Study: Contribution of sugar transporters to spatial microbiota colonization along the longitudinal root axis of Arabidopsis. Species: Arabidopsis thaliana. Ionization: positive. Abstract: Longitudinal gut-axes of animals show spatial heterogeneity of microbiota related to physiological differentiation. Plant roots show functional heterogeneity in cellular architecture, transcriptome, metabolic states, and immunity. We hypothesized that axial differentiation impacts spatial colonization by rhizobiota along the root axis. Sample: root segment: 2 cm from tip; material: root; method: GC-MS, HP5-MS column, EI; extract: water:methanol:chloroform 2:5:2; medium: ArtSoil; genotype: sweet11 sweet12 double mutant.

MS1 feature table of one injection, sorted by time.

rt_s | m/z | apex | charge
676 | 121.5 | 8.2e3 | -
676 | 112.0 | 2.9e3 | -
676 | 273.1 | 2.6e3 | -
676 | 93.4 | 2.6e3 | -
676 | 141.0 | 2.4e3 | -
676 | 113.0 | 1.8e3 | -
676 | 107.5 | 1.7e3 | -
676 | 110.0 | 1.4e3 | -
676 | 140.0 | 6.8e3 | -
676 | 154.0 | 3.6e3 | -
676 | 228.0 | 3.1e3 | -
676 | 96.0 | 1.7e3 | -
676 | 170.0 | 1.7e3 | -
676 | 67.0 | 2.0e3 | -
677 | 237.0 | 1.3e3 | -
677 | 254.0 | 1.9e3 | -
677 | 95.0 | 1.3e3 | -
677 | 186.0 | 5.2e3 | 1
677 | 240.0 | 1.6e3 | -
677 | 201.0 | 1.5e3 | -
677 | 276.1 | 4.6e3 | 1
677 | 198.1 | 1.5e3 | -
677 | 224.0 | 1.5e3 | -
677 | 248.1 | 1.3e3 | -
677 | 297.1 | 1.9e3 | 1
679 | 172.0 | 4.5e3 | -
679 | 214.0 | 2.0e3 | -
680 | 86.0 | 8.9e3 | -
680 | 246.1 | 6.4e3 | -
680 | 216.0 | 5.8e3 | -
680 | 143.0 | 5.5e3 | -
680 | 142.0 | 5.1e3 | -
680 | 221.0 | 2.4e3 | -
680 | 144.3 | 2.2e3 | -
680 | 247.1 | 2.2e3 | -
680 | 144.8 | 2.2e3 | -
680 | 87.0 | 1.8e3 | -
680 | 100.1 | 6.0e3 | -
680 | 146.1 | 3.3e3 | -
680 | 144.1 | 2.4e3 | -
680 | 71.1 | 3.6e3 | -
681 | 299.0 | 1.6e3 | 1
683 | 381.1 | 1.3e3 | -
683 | 217.1 | 3.9e3 | -
683 | 95.1 | 3.5e3 | -
683 | 85.1 | 3.3e3 | -
683 | 144.0 | 3.3e3 | -
683 | 110.0 | 2.1e3 | -
683 | 139.1 | 9.5e3 | 1
683 | 143.0 | 9.2e3 | -
683 | 109.1 | 8.1e3 | -
683 | 132.0 | 6.2e3 | -
683 | 215.1 | 5.3e3 | -
683 | 72.0 | 3.2e3 | -
683 | 201.1 | 2.8e3 | -
683 | 145.0 | 2.0e3 | -
683 | 121.0 | 1.5e3 | 1
683 | 227.0 | 1.5e3 | -
683 | 81.0 | 1.3e3 | -
683 | 115.1 | 1.0e4 | -
683 | 216.1 | 7.3e3 | -
683 | 133.0 | 4.0e3 | -
683 | 96.1 | 3.4e3 | -
683 | 116.0 | 3.0e3 | -
683 | 129.0 | 2.9e3 | -
683 | 87.0 | 2.6e3 | -
683 | 185.1 | 1.9e3 | -
683 | 228.1 | 1.7e3 | -
684 | 101.0 | 1.9e3 | -
684 | 172.1 | 2.1e3 | -
684 | 257.1 | 1.6e3 | -
684 | 171.0 | 6.6e3 | -
684 | 100.0 | 3.4e3 | -
684 | 199.0 | 2.0e3 | -
684 | 329.0 | 2.1e3 | -
687 | 107.0 | 1.9e3 | -
687 | 221.0 | 3.0e3 | -
687 | 128.0 | 1.4e3 | -
687 | 191.0 | 2.3e3 | -
688 | 175.0 | 1.3e3 | -
688 | 247.1 | 1.7e3 | 1
688 | 120.0 | 3.6e3 | -
688 | 243.1 | 2.8e3 | -
688 | 146.0 | 2.7e3 | -
689 | 271.0 | 1.3e3 | -
690 | 254.0 | 1.3e3 | -
691 | 327.1 | 2.6e3 | 1
691 | 211.0 | 2.3e3 | 1
691 | 142.0 | 1.6e3 | -
692 | 447.1 | 2.7e3 | 1
692 | 71.0 | 2.0e3 | -
692 | 292.1 | 8.9e3 | 1
692 | 220.1 | 4.7e3 | -
692 | 205.1 | 4.2e3 | -
692 | 129.0 | 2.3e3 | -
692 | 84.0 | 2.2e3 | -
692 | 221.0 | 2.0e3 | -
692 | 143.0 | 1.6e3 | -
692 | 111.0 | 1.5e3 | -
692 | 206.0 | 1.4e3 | -
